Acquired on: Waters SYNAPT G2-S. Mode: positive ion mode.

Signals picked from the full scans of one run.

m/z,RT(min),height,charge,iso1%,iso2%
114.065,0.66,2.7e5,-,-,-
160.095,0.66,1.8e5,-,-,-
138.053,0.66,1.7e5,-,-,-
136.047,0.66,2.5e4,-,-,-
118.085,0.66,6.7e3,-,-,-
129.064,0.66,2.4e3,-,-,-
118.060,0.66,2.4e3,-,-,-
144.101,0.72,3.1e6,1,6,-
141.064,0.72,2.5e4,1,8,-
212.100,0.72,1.4e4,-,-,-
365.101,0.72,1.4e4,-,-,-
166.082,0.72,1.1e4,-,-,-
182.056,0.72,9.4e3,-,-,-
180.892,0.72,7.6e3,-,-,-
110.059,0.72,5.4e3,-,-,-
164.919,0.72,4.9e3,-,-,-
314.081,0.72,4.8e3,-,-,-
277.087,0.72,2.6e3,-,-,-
136.038,0.78,4.0e4,-,-,-
146.080,0.78,3.6e4,-,-,-
142.085,0.78,2.5e4,-,-,-
170.091,0.78,2.2e4,-,-,-
182.078,0.78,2.2e4,-,-,-
144.064,0.78,1.9e4,-,-,-
100.075,0.78,1.6e4,-,-,-
220.117,0.78,1.1e4,-,-,-
128.069,0.78,1.0e4,-,-,-
116.069,0.78,8.6e3,-,-,-
170.037,0.78,8.3e3,-,-,-
184.057,0.78,6.9e3,-,-,-
130.048,0.78,6.5e3,-,-,-
101.059,0.78,6.3e3,-,-,-
125.070,0.78,5.4e3,-,-,-
156.075,0.78,5.2e3,-,-,-
168.063,0.78,5.0e3,-,-,-
187.106,0.78,4.5e3,-,-,-
112.049,0.78,4.5e3,-,-,-
123.054,0.78,3.6e3,-,-,-
173.090,0.78,3.5e3,-,-,-
245.074,0.78,2.9e3,-,-,-
169.059,0.78,2.8e3,-,-,-
110.070,0.78,2.6e3,-,-,-
130.085,0.78,2.6e3,-,-,-
140.069,0.78,2.5e3,-,-,-
188.088,0.78,2.3e3,-,-,-
203.032,0.78,2.3e3,-,-,-
167.055,0.86,7.3e3,-,-,-
215.014,0.92,9.3e4,1,6,2
367.145,0.92,2.4e4,1,22,-
236.995,0.92,1.5e4,-,-,-
393.977,0.92,8.3e3,-,-,-
423.002,0.92,7.1e3,-,-,-
252.969,0.92,4.4e3,-,-,-
152.030,0.92,4.1e3,-,-,-
132.986,0.92,3.3e3,-,-,-
247.105,0.92,2.6e3,-,-,-
139.001,1.00,8.7e3,-,-,-
201.954,1.00,6.7e3,-,-,-
153.039,1.00,5.4e3,-,-,-
252.070,1.00,3.8e3,1,19,12
199.105,1.00,2.7e3,-,-,-
180.050,1.00,2.6e3,-,-,-
146.080,1.06,2.7e4,-,-,-
123.043,1.06,8.0e3,-,-,-
215.137,1.06,6.4e3,-,-,-
220.117,1.06,5.2e3,-,-,-
247.126,1.06,4.9e3,-,-,-
127.037,1.06,3.4e3,-,-,-
212.052,1.06,2.8e3,-,-,-
325.049,1.06,2.4e3,1,12,-
241.152,1.14,3.6e4,1,13,-
262.034,1.14,1.6e4,-,-,-
216.030,1.14,1.4e4,-,-,-
136.074,1.14,1.4e4,-,-,-
344.054,1.14,1.4e4,-,-,-
284.016,1.14,1.2e4,-,-,-
204.132,1.14,1.0e4,-,-,-
182.079,1.14,6.5e3,-,-,-
204.061,1.14,5.2e3,-,-,-
303.066,1.14,4.6e3,-,-,-
305.998,1.14,4.5e3,-,-,-
290.156,1.14,4.1e3,1,14,-
268.967,1.14,2.8e3,-,-,-
231.081,1.19,6.2e3,1,9,-
274.100,1.19,4.1e3,-,-,-
256.090,1.19,3.0e3,-,-,-
185.065,1.19,3.0e3,-,-,-
170.091,1.25,1.5e4,1,9,-
136.038,1.33,2.0e4,-,-,-
326.083,1.33,9.5e3,-,-,-
268.100,1.33,4.0e3,-,-,-
175.046,1.33,3.1e3,-,-,-
136.060,1.33,3.0e3,-,-,-
151.060,1.33,3.0e3,-,-,-
153.064,1.39,1.8e5,1,7,-
174.122,1.39,1.5e5,1,7,-
173.076,1.39,1.5e4,-,-,-
144.064,1.39,9.2e3,-,-,-
330.056,1.39,4.8e3,-,-,-
104.069,1.39,4.0e3,-,-,-
143.080,1.39,3.1e3,-,-,-
181.048,1.39,2.8e3,-,-,-
108.043,1.39,2.4e3,-,-,-
218.079,1.39,2.3e3,-,-,-
110.059,1.39,2.3e3,-,-,-
182.065,1.47,2.4e4,-,-,-
276.141,1.47,1.8e4,1,13,-
168.061,1.47,1.0e4,-,-,-
166.048,1.47,5.5e3,-,-,-
187.055,1.47,3.4e3,-,-,-
184.058,1.47,3.2e3,-,-,-
120.080,1.52,4.0e4,1,9,-
343.059,1.52,2.0e4,1,14,-
257.110,1.52,1.3e4,-,-,-
203.079,1.52,1.2e4,1,14,-
239.098,1.52,8.4e3,-,-,-
175.085,1.52,6.4e3,-,-,-
103.053,1.52,5.0e3,-,-,-
130.064,1.52,3.9e3,-,-,-
145.048,1.52,3.2e3,-,-,-
157.074,1.52,2.9e3,-,-,-
167.030,1.52,2.7e3,-,-,-
158.058,1.52,2.5e3,-,-,-
180.086,1.60,3.3e4,1,11,-
260.146,1.60,1.9e4,-,-,-
139.049,1.60,1.1e4,-,-,-
218.136,1.60,1.1e4,-,-,-
407.110,1.60,8.4e3,-,-,-
125.022,1.60,6.5e3,-,-,-
155.053,1.60,4.0e3,-,-,-
312.126,1.60,4.0e3,-,-,-
227.123,1.60,3.1e3,-,-,-
334.108,1.60,3.0e3,1,16,-
262.162,1.66,2.1e4,-,-,-
350.080,1.66,9.2e3,-,-,-
150.090,1.66,4.6e3,-,-,-
148.038,1.66,2.8e3,-,-,-
226.066,1.66,2.6e3,-,-,-
167.054,1.72,4.4e4,-,-,-
288.140,1.72,1.8e4,-,-,-
227.100,1.72,1.2e4,-,-,-
249.082,1.72,1.0e4,-,-,-
152.031,1.72,6.9e3,-,-,-
209.090,1.72,3.4e3,-,-,-
139.001,1.72,3.2e3,-,-,-
181.047,1.72,3.1e3,-,-,-
120.080,1.80,2.9e5,-,-,-
166.084,1.80,3.6e4,1,11,-
103.053,1.80,2.9e4,-,-,-
154.048,1.80,2.6e4,-,-,-
181.095,1.80,1.2e4,-,-,-
256.115,1.80,1.1e4,-,-,-
169.095,1.80,9.3e3,-,-,-
221.089,1.80,7.5e3,1,14,-
182.077,1.80,7.3e3,-,-,-
162.020,1.80,6.3e3,-,-,-
192.063,1.80,3.6e3,-,-,-
131.049,1.80,3.5e3,-,-,-
180.100,1.80,3.4e3,-,-,-
107.048,1.80,3.3e3,-,-,-
375.219,1.80,2.5e3,-,-,-
253.120,1.86,5.1e5,-,-,-
290.156,1.86,8.4e4,1,13,-
302.156,1.86,5.9e4,-,-,-
206.042,1.86,2.9e4,-,-,-
121.027,1.86,2.4e4,-,-,-
129.053,1.86,2.3e4,-,-,-
255.116,1.86,1.9e4,-,-,-
303.092,1.86,1.8e4,-,-,-
184.095,1.86,1.3e4,-,-,-
237.121,1.86,9.6e3,-,-,-
217.102,1.86,9.3e3,-,-,-
171.061,1.86,8.7e3,-,-,-
279.131,1.86,7.7e3,-,-,-
381.073,1.86,6.4e3,-,-,-
192.100,1.86,4.8e3,-,-,-
116.069,1.86,4.6e3,-,-,-
319.133,1.86,3.2e3,-,-,-
213.072,1.86,2.9e3,-,-,-
224.089,1.86,2.4e3,-,-,-
124.075,1.86,2.4e3,-,-,-
264.084,1.86,2.4e3,-,-,-
181.070,1.94,2.6e5,-,-,-
247.126,1.94,1.0e5,1,12,-
132.043,1.94,9.0e4,-,-,-
201.121,1.94,4.8e4,-,-,-
255.131,1.94,2.2e4,-,-,-
195.111,1.94,2.0e4,-,-,-
172.036,1.94,1.8e4,-,-,-
275.107,1.94,1.5e4,-,-,-
130.048,1.94,1.1e4,-,-,-
277.113,1.94,7.7e3,-,-,-
209.126,1.94,7.6e3,-,-,-
229.116,1.94,7.5e3,-,-,-
126.090,1.94,7.2e3,-,-,-
269.108,1.94,6.5e3,-,-,-
224.126,1.94,5.8e3,-,-,-
283.124,1.94,5.1e3,-,-,-
157.083,1.94,3.8e3,-,-,-
267.130,1.94,3.7e3,-,-,-
